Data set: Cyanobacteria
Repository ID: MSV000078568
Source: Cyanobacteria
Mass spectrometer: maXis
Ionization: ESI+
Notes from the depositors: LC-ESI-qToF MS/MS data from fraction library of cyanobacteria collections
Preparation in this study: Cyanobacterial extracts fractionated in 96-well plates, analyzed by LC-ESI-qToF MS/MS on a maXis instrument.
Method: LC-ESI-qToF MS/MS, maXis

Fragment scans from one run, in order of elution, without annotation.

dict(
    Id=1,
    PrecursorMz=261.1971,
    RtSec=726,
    msms={259.2833: 100, 259.1524: 37, 259.1142: 62, 259.0277: 33, 204.1040: 30, 188.9821: 42, 186.1725: 42, 185.0800: 48, 179.0182: 36, 171.0633: 36, 168.8196: 42, 160.9836: 39, 149.0669: 59, 122.0995: 37}
)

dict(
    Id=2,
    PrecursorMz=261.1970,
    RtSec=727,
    msms={259.2831: 100, 259.1454: 62, 259.1051: 59, 259.0265: 45, 242.2010: 42, 233.9002: 45, 222.1086: 47, 202.1215: 42, 193.0849: 49, 178.9848: 55, 176.8812: 51, 155.0829: 45, 153.9131: 54, 133.0209: 39}
)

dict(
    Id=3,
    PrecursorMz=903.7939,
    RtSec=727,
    msms={839.4938: 8, 838.8376: 14, 770.8499: 23, 702.8632: 19, 661.3036: 9, 634.8738: 21, 575.2659: 12, 566.8972: 18, 498.8969: 9, 430.9168: 19, 362.9274: 31, 294.9388: 15, 226.9512: 100, 159.0051: 8}
)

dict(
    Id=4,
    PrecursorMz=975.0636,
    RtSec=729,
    msms={933.7933: 10, 838.8381: 52, 770.8542: 18, 702.8560: 9, 634.8824: 18, 566.8892: 11, 468.5299: 10, 467.5372: 36, 466.5323: 100, 430.9128: 32, 412.8208: 8, 362.9234: 41, 226.9465: 38, 158.9610: 10}
)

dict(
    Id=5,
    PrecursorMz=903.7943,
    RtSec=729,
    msms={901.5579: 9, 839.4838: 11, 838.8445: 17, 770.8453: 16, 702.8678: 26, 636.8765: 10, 634.8748: 25, 591.2545: 15, 575.2501: 12, 498.8940: 27, 432.9136: 9, 430.9143: 15, 362.9242: 56, 226.9493: 100}
)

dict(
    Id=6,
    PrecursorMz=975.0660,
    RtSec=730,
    msms={907.8209: 11, 840.5045: 11, 839.5051: 11, 838.8333: 25, 702.8633: 15, 640.0204: 10, 566.8778: 16, 498.9001: 16, 467.5305: 31, 466.5317: 100, 430.9097: 51, 362.9261: 19, 226.9500: 42, 158.9633: 12}
)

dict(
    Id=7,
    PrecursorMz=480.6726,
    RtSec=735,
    msms={478.5366: 86, 478.4331: 100, 464.5147: 47, 419.2415: 52, 415.2544: 46, 384.0313: 49, 268.2650: 46, 258.2776: 71, 254.2790: 44, 243.9411: 47, 228.2711: 44, 226.9489: 93, 200.9491: 49, 158.9639: 55}
)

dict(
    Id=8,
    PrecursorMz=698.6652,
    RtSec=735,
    msms={696.6453: 13, 679.0724: 12, 665.4990: 11, 640.5849: 10, 566.8889: 48, 498.8950: 27, 430.9661: 11, 430.9111: 71, 362.9243: 15, 315.6997: 10, 294.9402: 11, 226.9503: 100, 158.9626: 23, 105.0028: 12}
)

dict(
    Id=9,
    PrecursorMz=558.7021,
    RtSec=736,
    msms={556.5453: 41, 556.5107: 49, 555.3383: 39, 516.5095: 100, 421.9263: 36, 420.8839: 73, 420.3338: 40, 362.9196: 70, 352.8968: 67, 330.8456: 53, 284.9057: 46, 269.9589: 36, 226.9512: 66, 216.9263: 59}
)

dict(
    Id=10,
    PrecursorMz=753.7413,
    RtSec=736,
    msms={751.5120: 31, 712.3855: 97, 711.3796: 67, 710.3751: 80, 709.3771: 100, 545.0817: 27, 540.7006: 25, 497.3036: 60, 490.4397: 24, 362.9200: 35, 249.1427: 25, 226.9484: 88, 158.9649: 27, 155.1744: 25}
)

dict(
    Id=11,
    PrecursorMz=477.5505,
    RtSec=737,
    msms={475.4984: 51, 475.3188: 71, 475.2491: 82, 474.4836: 54, 444.3146: 57, 408.2571: 51, 317.1861: 48, 308.8571: 46, 263.1307: 49, 226.9522: 67, 216.9286: 55, 192.1043: 55, 158.9622: 100, 123.1126: 47}
)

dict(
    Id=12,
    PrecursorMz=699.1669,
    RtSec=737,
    msms={697.6164: 8, 696.6212: 11, 696.5782: 7, 634.8726: 14, 567.8860: 9, 566.8882: 35, 504.3915: 8, 498.8988: 10, 430.9103: 35, 421.3870: 7, 362.9245: 17, 294.9329: 11, 226.9505: 100, 158.9625: 16}
)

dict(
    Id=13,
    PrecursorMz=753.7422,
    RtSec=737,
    msms={751.6309: 19, 751.5402: 19, 750.5140: 18, 712.3879: 42, 711.3814: 43, 710.3845: 100, 709.3798: 81, 685.4246: 23, 566.8885: 16, 498.3142: 21, 497.3089: 42, 488.4429: 19, 430.9082: 30, 226.9526: 51}
)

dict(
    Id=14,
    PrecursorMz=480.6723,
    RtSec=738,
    msms={478.5389: 100, 478.4978: 41, 478.4264: 44, 478.3554: 72, 477.4379: 48, 465.5296: 48, 464.5095: 50, 461.0755: 42, 446.3354: 44, 384.1801: 46, 350.3770: 45, 254.2794: 50, 233.8913: 41, 226.9554: 86}
)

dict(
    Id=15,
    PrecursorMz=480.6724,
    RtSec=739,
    msms={478.4308: 57, 478.2828: 44, 477.4397: 35, 438.4468: 35, 384.1647: 35, 326.3452: 31, 282.1379: 39, 266.8726: 47, 256.2769: 33, 255.1751: 38, 254.2839: 100, 229.1532: 44, 228.2355: 40, 107.9616: 40}
)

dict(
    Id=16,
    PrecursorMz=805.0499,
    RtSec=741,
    msms={802.6222: 10, 801.6053: 12, 634.8689: 13, 566.8895: 12, 498.8958: 14, 462.9137: 8, 431.9163: 10, 430.9152: 16, 362.9218: 20, 324.3273: 8, 235.1430: 8, 226.9480: 100, 158.9688: 10, 146.1180: 19}
)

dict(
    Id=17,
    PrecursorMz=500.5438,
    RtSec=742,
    msms={498.5727: 3, 497.5695: 8, 430.9117: 9, 362.9263: 19, 294.9391: 8, 226.9509: 100, 158.9631: 11}
)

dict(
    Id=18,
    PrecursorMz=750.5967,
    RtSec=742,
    msms={747.8459: 24, 746.8478: 48, 746.5517: 19, 712.3891: 26, 711.3719: 100, 710.3789: 83, 709.3810: 84, 693.3615: 21, 499.4435: 21, 497.3071: 71, 478.0879: 22, 475.3278: 23, 313.2733: 25, 226.9499: 21}
)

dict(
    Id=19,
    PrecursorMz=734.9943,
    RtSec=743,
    msms={702.8607: 13, 583.8737: 9, 570.3180: 9, 555.2699: 10, 494.5647: 18, 474.9519: 10, 430.9131: 30, 362.9288: 25, 353.8934: 11, 353.8410: 9, 227.9587: 10, 226.9500: 100, 158.9616: 17, 157.1013: 12}
)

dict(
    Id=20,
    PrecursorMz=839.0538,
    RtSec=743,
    msms={837.5523: 14, 770.8525: 12, 702.8541: 36, 634.8729: 19, 567.8955: 7, 566.8886: 30, 498.8987: 8, 430.9172: 29, 362.9230: 35, 294.9384: 12, 291.1962: 7, 227.9507: 8, 226.9499: 100, 158.9625: 40}
)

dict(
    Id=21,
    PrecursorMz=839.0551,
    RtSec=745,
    msms={770.8472: 23, 702.8662: 10, 634.8782: 9, 585.4442: 8, 566.8917: 36, 499.9107: 8, 498.9096: 8, 430.9086: 16, 362.9281: 8, 294.9337: 9, 242.9229: 11, 227.9555: 9, 226.9507: 100, 158.9629: 15}
)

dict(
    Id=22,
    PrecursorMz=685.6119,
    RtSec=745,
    msms={683.4301: 46, 666.1715: 30, 547.4724: 36, 498.8900: 34, 444.3149: 26, 430.9232: 26, 428.3389: 24, 362.9312: 55, 333.2534: 33, 226.9519: 100, 216.9522: 27, 179.1003: 25, 158.9705: 26, 150.1227: 24}
)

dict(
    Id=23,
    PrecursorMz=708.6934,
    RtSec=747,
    msms={705.4750: 15, 664.4582: 20, 663.4473: 69, 608.3862: 17, 607.3867: 15, 552.3289: 16, 551.3256: 59, 497.2827: 19, 496.2678: 16, 495.2633: 100, 440.2054: 17, 439.2033: 21, 226.9461: 28, 158.9646: 15}
)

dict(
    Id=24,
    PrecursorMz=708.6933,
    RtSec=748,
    msms={665.4598: 10, 664.4578: 33, 663.4528: 83, 608.3877: 18, 607.3889: 24, 553.3296: 11, 552.3315: 28, 551.3264: 79, 496.2697: 61, 495.2667: 100, 439.2043: 37, 383.1356: 10, 226.9506: 12, 158.9650: 9}
)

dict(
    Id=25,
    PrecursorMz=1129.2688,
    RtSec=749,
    msms={1009.8081: 3, 991.8002: 3, 687.4625: 2, 634.9125: 3, 631.1429: 2, 469.5440: 3, 468.5442: 6, 467.5374: 41, 466.5338: 100, 466.4141: 2, 448.1992: 2, 362.9283: 3, 226.9494: 4, 200.9540: 2}
)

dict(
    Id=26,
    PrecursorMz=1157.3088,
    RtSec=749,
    msms={1154.8951: 4, 1153.8818: 3, 686.4376: 14, 685.4358: 21, 546.8214: 3, 499.4108: 7, 498.9013: 7, 496.5640: 4, 495.5670: 42, 494.5653: 100, 491.4476: 5, 430.9294: 3, 226.9512: 13, 158.9589: 3}
)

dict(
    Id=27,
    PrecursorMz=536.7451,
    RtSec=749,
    msms={534.5619: 97, 533.8461: 54, 533.3240: 61, 493.5565: 66, 493.5167: 52, 471.7864: 63, 467.3341: 52, 467.1191: 57, 336.9398: 55, 301.1745: 55, 284.3242: 51, 265.9614: 64, 226.9475: 100, 158.9675: 55}
)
